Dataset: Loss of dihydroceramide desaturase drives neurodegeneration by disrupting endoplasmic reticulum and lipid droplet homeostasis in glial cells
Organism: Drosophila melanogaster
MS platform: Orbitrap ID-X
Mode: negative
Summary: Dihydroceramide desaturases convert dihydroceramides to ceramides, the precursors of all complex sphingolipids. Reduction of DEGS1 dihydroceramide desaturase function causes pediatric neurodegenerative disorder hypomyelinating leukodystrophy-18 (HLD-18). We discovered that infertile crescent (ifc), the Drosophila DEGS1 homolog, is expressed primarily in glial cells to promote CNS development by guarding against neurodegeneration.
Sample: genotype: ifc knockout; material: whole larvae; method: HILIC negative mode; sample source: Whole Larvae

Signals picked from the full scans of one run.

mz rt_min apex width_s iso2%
74.025 6.33 2.1e5 2 -
89.024 6.33 9.5e4 4 -
116.072 6.33 5.6e4 15 -
71.014 6.33 1.7e4 2 -
99.020 6.34 6.1e4 11 -
95.962 6.34 3.5e4 5 -
147.037 6.34 1.8e4 11 -
102.056 6.35 3.7e4 9 -
524.175 6.35 3.0e4 6 -
242.080 6.35 2.7e4 6 -
707.243 6.35 1.9e4 5 -
384.115 6.35 1.9e4 3 -
152.012 6.35 1.9e4 9 -
280.036 6.36 1.1e5 5 -
168.043 6.36 9.4e4 8 -
91.022 6.36 9.3e4 13 -
89.024 6.36 8.4e4 2 -
300.049 6.36 7.6e4 9 -
122.985 6.36 4.3e4 8 -
225.065 6.36 3.7e4 7 -
283.105 6.36 1.6e4 4 -
662.104 6.36 1.5e4 9 -
548.193 6.36 1.4e4 4 -
446.152 6.36 1.3e4 6 -
103.040 6.36 1.6e5 9 -
168.991 6.36 2.6e4 8 -
130.041 6.36 1.3e4 4 -
147.019 6.36 1.3e4 2 -
287.102 6.37 3.0e4 4 -
183.062 6.38 1.9e4 9 -
147.034 6.40 4.7e4 9 -
118.051 6.40 5.7e4 5 -
83.025 6.40 4.5e4 5 -
131.046 6.42 1.1e5 5 -
99.020 6.42 5.6e4 4 -
141.021 6.44 5.3e4 10 -
260.059 6.44 1.6e4 5 -
83.014 6.44 1.6e4 3 -
446.153 6.44 1.4e4 5 -
260.125 6.44 1.3e4 6 -
143.035 6.44 4.0e4 10 -
159.031 6.44 1.9e4 12 -
229.012 6.45 1.1e5 7 -
133.014 6.45 3.7e4 7 -
113.024 6.45 2.8e4 6 -
513.123 6.45 2.6e4 5 -
130.087 6.46 9.8e4 15 -
179.056 6.46 6.0e4 4 -
163.025 6.46 2.4e4 6 -
203.067 6.46 1.9e4 5 -
157.052 6.46 1.8e4 33 -
130.041 6.46 1.6e4 5 -
683.227 6.46 1.5e4 5 -
119.035 6.46 1.5e4 11 -
146.046 6.47 1.3e5 2 -
89.024 6.47 1.1e5 14 89
83.025 6.48 4.5e4 4 -
90.010 6.48 3.7e4 26 -
96.009 6.48 1.3e4 18 -
179.056 6.48 5.0e4 3 -
99.020 6.49 6.0e4 8 -
91.030 6.49 5.2e4 7 -
221.067 6.49 4.4e4 7 -
556.165 6.49 3.8e4 4 8
540.055 6.49 1.9e4 5 -
114.056 6.50 1.6e5 2 -
98.974 6.50 1.9e4 3 -
243.039 6.50 1.6e4 7 -
202.012 6.51 1.5e4 4 -
173.489 6.52 1.6e4 8 -
429.105 6.53 1.7e4 5 -
171.006 6.55 2.0e5 2 -
141.021 6.55 4.3e4 4 -
274.105 6.55 2.9e4 7 -
179.056 6.55 2.4e4 6 -
540.056 6.55 2.2e4 5 -
475.990 6.56 1.6e4 5 -
821.014 6.56 1.3e4 5 -
723.039 6.56 1.3e4 6 -
128.035 6.57 1.2e5 2 -
605.956 6.57 6.1e4 4 -
294.083 6.57 5.7e4 9 -
268.984 6.57 3.2e4 10 -
152.996 6.57 1.9e4 8 -
140.012 6.57 1.4e4 8 -
538.068 6.57 1.3e4 7 -
507.980 6.57 1.2e5 7 5
410.002 6.57 2.6e4 8 -
211.001 6.57 1.7e4 8 -
356.014 6.57 1.5e4 4 -
313.029 6.58 1.3e4 6 -
703.936 6.59 4.0e4 7 -
80.963 6.59 1.8e4 11 -
97.974 6.60 1.4e4 9 -
605.958 6.62 5.3e4 5 7
117.019 6.62 3.3e4 7 -
146.046 6.62 3.2e4 2 -
390.900 6.63 1.1e5 7 -
412.882 6.63 2.0e4 7 -
254.698 6.63 1.4e4 7 -
314.906 6.63 1.4e4 10 -
134.018 6.64 8.3e4 2 -
91.022 6.64 7.3e4 3 -
488.878 6.64 2.6e4 8 -
216.928 6.64 2.3e4 12 -
586.855 6.64 1.3e4 6 -
382.550 6.64 6.1e4 4 -
766.111 6.64 3.3e4 8 -
174.947 6.64 2.5e4 11 -
538.068 6.64 1.5e4 3 -
96.967 6.64 1.4e4 3 -
398.026 6.65 5.1e4 6 -
605.959 6.65 3.5e4 2 -
289.038 6.65 1.4e4 7 -
96.977 6.66 1.3e4 2 -
161.045 6.68 1.6e5 2 -
194.943 6.68 3.2e4 1 -
83.014 6.68 1.6e4 7 -
98.974 6.69 4.9e4 5 -
507.981 6.69 1.9e4 2 -
300.049 6.70 1.4e5 8 -
130.087 6.70 8.1e4 4 -
445.017 6.71 3.9e4 5 -
635.041 6.71 3.5e4 8 -
174.088 6.71 1.4e4 4 -
113.024 6.72 2.4e4 20 -
274.026 6.73 7.1e4 5 -
230.991 6.73 5.8e4 5 -
166.975 6.74 2.8e4 8 -
89.024 6.74 1.7e5 5 -
221.067 6.74 5.6e4 7 -
538.068 6.74 3.1e4 6 -
348.043 6.74 1.9e4 6 -
642.165 6.74 1.8e4 4 -
879.183 6.75 8.3e4 3 -
112.052 6.75 6.7e4 22 -
141.021 6.75 5.7e4 12 -
94.013 6.75 1.8e4 8 -
144.020 6.75 1.7e4 4 -
787.139 6.75 1.4e4 2 -
948.193 6.76 2.4e4 4 -
201.071 6.77 5.2e4 3 -
86.801 6.77 2.1e4 6 -
302.534 6.77 1.7e5 7 -
689.158 6.77 6.3e4 4 -
173.016 6.77 5.9e4 3 -
815.711 6.77 4.9e4 5 -
403.135 6.77 3.9e4 10 -
987.273 6.77 2.8e4 2 -
116.035 6.77 1.5e4 8 -
275.125 6.78 9.0e4 6 -
118.051 6.78 6.6e4 7 -
202.101 6.78 6.3e4 9 -
732.216 6.78 5.6e4 5 -
201.986 6.78 4.7e4 5 -
103.040 6.78 4.4e4 7 -
95.980 6.78 3.9e4 12 -
164.072 6.78 2.3e4 6 -
96.978 6.78 2.2e4 3 -
135.018 6.79 1.5e5 8 -
130.087 6.79 1.3e5 12 -
202.089 6.79 1.2e5 3 -
179.056 6.79 1.0e5 5 -
74.025 6.79 7.1e4 32 -
135.045 6.79 6.2e4 6 -
201.991 6.79 4.7e4 9 -
556.165 6.79 4.3e4 8 -
157.123 6.79 2.7e4 12 -
87.009 6.79 2.5e4 15 -
617.241 6.79 2.0e4 6 -
108.020 6.79 1.7e4 7 -
202.066 6.80 1.6e5 3 -
76.970 6.80 7.5e4 9 -
202.502 6.80 1.7e4 4 -
201.658 6.80 1.4e4 3 -
173.488 6.80 1.3e5 4 -
344.116 6.80 1.2e5 9 -
202.059 6.80 7.8e4 6 -
885.786 6.80 7.6e4 3 -
904.277 6.80 7.3e4 6 -
202.062 6.80 6.7e4 7 -
97.041 6.80 5.0e4 12 -
644.651 6.80 3.9e4 2 -
121.041 6.80 3.9e4 6 -
952.762 6.80 3.6e4 2 -
72.993 6.80 3.2e4 2 -
683.189 6.80 1.9e4 3 -
128.035 6.81 1.9e5 18 -
885.287 6.81 1.7e5 5 -
89.024 6.81 1.4e5 6 -
202.057 6.81 1.2e5 3 -
71.014 6.81 9.1e4 6 -
117.019 6.81 7.5e4 6 -
225.186 6.81 3.3e4 7 -
904.777 6.81 3.2e4 5 -
93.001 6.81 2.9e4 11 -
253.217 6.81 2.7e4 11 -
705.208 6.81 2.6e4 3 -
284.268 6.81 2.5e4 7 -
601.140 6.81 2.4e4 3 -
202.088 6.82 1.3e5 11 -
133.018 6.82 1.0e5 5 -
75.916 6.82 8.5e4 10 -
116.072 6.82 7.1e4 14 -
85.529 6.82 1.7e4 8 -
124.040 6.82 1.6e4 7 -
173.489 6.82 1.4e5 9 -
726.232 6.82 8.3e4 7 -
202.093 6.82 8.1e4 8 -
75.914 6.82 6.8e4 9 -
76.026 6.82 3.8e4 8 -
157.052 6.82 2.6e4 27 -
135.945 6.82 1.8e4 33 -
368.119 6.83 1.8e5 7 -
743.247 6.83 1.4e5 7 -
387.114 6.83 1.3e5 7 -
179.056 6.83 6.7e4 3 -
85.277 6.83 6.6e4 9 -
85.278 6.83 6.5e4 11 -
342.099 6.83 3.7e4 5 -
111.020 6.83 3.2e4 12 -
121.030 6.83 2.2e4 3 -
416.141 6.83 1.8e4 4 -
76.026 6.84 2.2e4 9 -
76.027 6.84 2.2e4 7 -
202.066 6.85 1.1e5 5 -
201.658 6.85 1.8e4 6 -
75.915 6.85 1.7e5 9 -
885.789 6.85 6.7e4 3 -
114.056 6.86 2.0e5 5 -
377.085 6.86 1.9e5 9 -
202.091 6.86 8.0e4 7 -
202.054 6.86 7.4e4 3 -
379.082 6.86 5.3e4 9 -
71.014 6.86 5.2e4 2 -
386.119 6.86 4.8e4 9 -
102.056 6.86 2.6e4 3 -
388.117 6.86 1.8e4 7 -
202.502 6.86 1.7e4 4 -
924.796 6.87 1.5e5 5 -
116.025 6.87 3.0e4 61 -
719.203 6.87 2.7e4 9 -
201.071 6.87 6.7e4 3 -
726.234 6.87 4.0e4 3 -
96.978 6.87 2.0e4 12 -
404.104 6.87 1.9e4 3 -
825.250 6.88 1.8e5 6 -
205.035 6.88 8.0e4 10 -
676.181 6.88 3.2e4 6 -
753.737 6.89 9.0e4 4 -
782.208 6.89 6.4e4 7 -
925.800 6.89 4.9e4 2 -
279.233 6.89 1.7e4 6 -
94.982 6.90 1.8e4 4 -
143.108 6.90 2.4e4 40 -
114.936 6.90 2.3e4 16 -
91.584 6.90 1.8e4 4 -
91.022 6.91 1.2e5 18 -
675.177 6.91 1.1e5 7 -
237.989 6.91 6.5e4 7 -
623.149 6.91 3.8e4 4 -
754.741 6.91 2.7e4 4 -
965.266 6.91 2.0e4 5 -
281.031 6.92 7.6e4 6 -
341.140 6.92 1.3e4 3 -
922.224 6.92 2.5e4 2 -
202.107 6.92 1.6e4 5 -
75.009 6.92 1.5e4 11 -
180.067 6.93 1.7e5 2 -
89.024 6.93 1.2e5 4 -
179.056 6.93 1.1e5 9 -
145.062 6.93 8.7e4 2 -
173.489 6.93 8.3e4 1 -
99.020 6.93 8.2e4 17 -
154.062 6.93 7.3e4 2 -
140.014 6.93 5.7e4 3 -
83.025 6.93 5.7e4 19 -
580.105 6.93 5.2e4 4 -
129.019 6.93 4.3e4 3 -
537.064 6.93 3.8e4 2 -
300.049 6.93 1.5e4 4 -
228.205 6.93 1.3e4 8 -
781.205 6.95 9.3e4 4 -
141.015 6.95 5.1e4 7 -
136.943 6.95 3.5e4 22 -
112.986 6.95 3.0e4 27 -
622.220 6.95 2.9e4 7 -
203.067 6.95 2.1e4 6 -
133.041 6.95 1.6e4 45 -
98.025 6.95 5.1e4 19 -
106.041 6.95 1.5e4 45 -
202.072 6.96 1.1e5 2 -
322.045 6.96 3.5e4 6 -
178.072 6.96 1.8e4 4 -
421.123 6.97 1.3e4 3 -
280.104 6.98 1.9e5 7 -
119.025 6.98 5.5e4 8 -
363.090 6.98 4.9e4 12 -
130.041 6.98 1.8e4 14 -
221.067 6.98 1.5e4 5 -
125.899 6.98 1.3e4 20 -
145.062 6.99 1.4e5 1 -
154.062 6.99 1.2e5 2 -
214.049 6.99 1.2e5 2 -
89.024 6.99 1.1e5 12 -
171.006 6.99 1.1e5 1 -
146.046 6.99 1.1e5 1 -
141.021 6.99 9.7e4 5 -
90.010 6.99 5.1e4 6 -
129.019 6.99 4.7e4 2 -
782.208 6.99 4.4e4 5 -
258.039 6.99 3.0e4 9 -
306.077 6.99 2.7e4 2 -
102.056 6.99 2.6e4 20 -
194.082 6.99 2.4e4 3 -
125.900 6.99 2.3e4 11 -
159.031 6.99 2.2e4 27 -
127.051 6.99 2.2e4 8 -
537.065 6.99 2.1e4 2 -
194.947 6.99 2.0e4 3 -
104.035 6.99 2.0e4 3 -
976.240 6.99 1.5e4 3 -
167.036 6.99 1.4e4 8 -
114.056 7.00 1.9e5 2 -
123.902 7.00 4.8e4 16 -
91.022 7.01 1.1e5 4 -
91.030 7.01 6.4e4 29 -
202.071 7.01 3.1e4 6 -
606.075 7.01 1.3e4 3 -
976.574 7.02 1.4e4 5 -
602.141 7.04 1.8e4 4 -
684.231 7.04 4.3e4 2 -
768.135 7.04 3.7e4 6 -
90.010 7.05 4.4e4 6 -
134.048 7.05 4.4e4 2 -
202.058 7.05 1.4e4 4 -
98.025 7.06 4.2e4 6 -
91.022 7.07 1.3e5 9 -
83.025 7.07 6.2e4 6 -
71.014 7.07 1.3e4 7 -
115.059 7.07 1.3e4 34 -
189.052 7.08 1.7e4 8 -
601.139 7.08 1.2e5 8 -
346.055 7.08 5.4e4 8 -
421.075 7.08 5.4e4 8 -
768.141 7.08 4.3e4 8 -
103.040 7.08 3.7e4 14 -
212.507 7.08 1.6e4 8 -
290.968 7.08 1.4e4 8 -
356.999 7.08 1.3e4 11 -
134.047 7.09 5.4e4 8 -
519.053 7.09 3.0e4 6 -
202.072 7.09 2.9e4 3 -
686.048 7.09 1.7e4 6 -
241.012 7.09 1.4e4 8 -
198.018 7.09 1.3e4 6 -
91.030 7.10 5.6e4 3 -
686.054 7.10 1.7e4 6 -
78.959 7.11 1.6e5 5 -
161.046 7.11 1.2e5 3 -
99.020 7.11 6.7e4 6 -
112.052 7.11 5.0e4 3 -
134.018 7.11 3.9e4 2 -
141.021 7.12 7.0e4 5 -
683.227 7.12 6.7e4 4 -
482.129 7.12 3.3e4 4 -
145.062 7.13 4.3e4 5 -
171.006 7.13 2.9e4 5 -
214.049 7.13 2.8e4 4 -
341.098 7.13 2.4e4 5 -
130.041 7.13 1.7e4 9 -
187.025 7.13 1.7e4 10 -
173.489 7.13 1.7e4 4 -
130.087 7.14 1.1e5 7 -
147.030 7.14 8.7e4 5 -
146.046 7.14 3.4e4 4 -
261.038 7.14 2.1e4 8 -
92.025 7.15 2.5e4 7 -
116.072 7.16 4.6e4 3 -
202.071 7.16 1.5e4 3 -
96.977 7.16 1.4e4 26 -
91.030 7.17 6.1e4 11 -
99.020 7.17 5.7e4 2 -
141.021 7.18 6.6e4 19 -
114.020 7.18 1.4e4 45 -
157.052 7.20 2.0e4 5 -
383.119 7.20 1.6e4 19 -
301.152 7.20 1.4e4 7 -
130.087 7.20 9.4e4 5 -
91.022 7.21 1.2e5 4 -
112.052 7.21 5.4e4 8 -
97.041 7.22 4.6e4 3 -
101.024 7.23 3.6e4 2 -
123.902 7.23 2.8e4 16 -
118.051 7.24 3.2e4 8 -
99.020 7.25 7.1e4 3 -
601.140 7.25 2.8e4 5 -
96.970 7.26 1.5e5 3 -
519.052 7.27 6.9e4 6 -
549.062 7.27 2.9e4 6 -
